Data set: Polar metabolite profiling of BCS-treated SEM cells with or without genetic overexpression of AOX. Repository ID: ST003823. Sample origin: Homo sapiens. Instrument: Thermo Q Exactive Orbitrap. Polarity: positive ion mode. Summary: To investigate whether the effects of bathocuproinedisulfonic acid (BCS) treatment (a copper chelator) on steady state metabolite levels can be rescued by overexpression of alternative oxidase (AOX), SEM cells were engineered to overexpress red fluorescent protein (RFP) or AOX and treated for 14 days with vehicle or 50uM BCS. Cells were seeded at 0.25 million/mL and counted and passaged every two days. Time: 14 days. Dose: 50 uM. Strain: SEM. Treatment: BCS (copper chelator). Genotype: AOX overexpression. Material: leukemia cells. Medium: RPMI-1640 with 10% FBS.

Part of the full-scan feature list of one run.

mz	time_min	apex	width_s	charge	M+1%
480.854	18.44	1.4e5	11	-	-
630.779	18.44	1.3e5	9	-	-
674.739	18.44	1.3e5	11	-	-
608.774	18.44	1.2e5	12	-	-
546.802	18.44	1.2e5	11	-	-
502.837	18.44	1.1e5	9	-	-
692.777	18.44	9.8e4	9	-	-
586.817	18.44	9.6e4	11	-	-
608.800	18.44	9.0e4	12	-	-
670.798	18.44	8.5e4	11	-	-
780.703	18.44	7.2e4	9	-	-
736.743	18.44	6.6e4	11	-	-
124.039	18.44	6.3e4	20	-	-
116.107	18.44	5.6e4	98	-	-
714.732	18.44	5.1e4	6	-	-
175.090	18.44	4.8e4	101	-	-
732.796	18.44	4.8e4	8	-	-
648.815	18.44	4.6e4	11	-	-
142.122	18.44	3.7e4	95	-	-
336.870	18.44	3.5e4	6	-	-
334.872	18.47	3.7e5	14	-	-
502.811	18.47	3.0e5	12	-	-
224.912	18.47	3.0e5	11	-	-
652.762	18.47	1.3e5	9	-	-
524.819	18.47	1.2e5	11	-	-
436.838	18.47	9.6e4	11	-	-
125.071	18.47	7.9e4	110	-	-
542.856	18.47	7.1e4	11	-	-
564.835	18.47	6.4e4	9	-	-
820.724	18.47	6.0e4	9	-	-
167.106	18.47	5.2e4	100	-	-
798.741	18.47	4.7e4	6	-	-
754.775	18.47	4.4e4	8	-	-
970.649	18.47	4.1e4	6	-	-
140.126	18.47	4.0e4	12	-	-
922.742	18.47	4.0e4	6	-	-
268.901	18.50	1.3e5	12	-	-
186.918	18.50	1.1e5	15	-	-
228.909	18.50	1.0e5	12	-	-
144.921	18.50	1.0e5	14	-	-
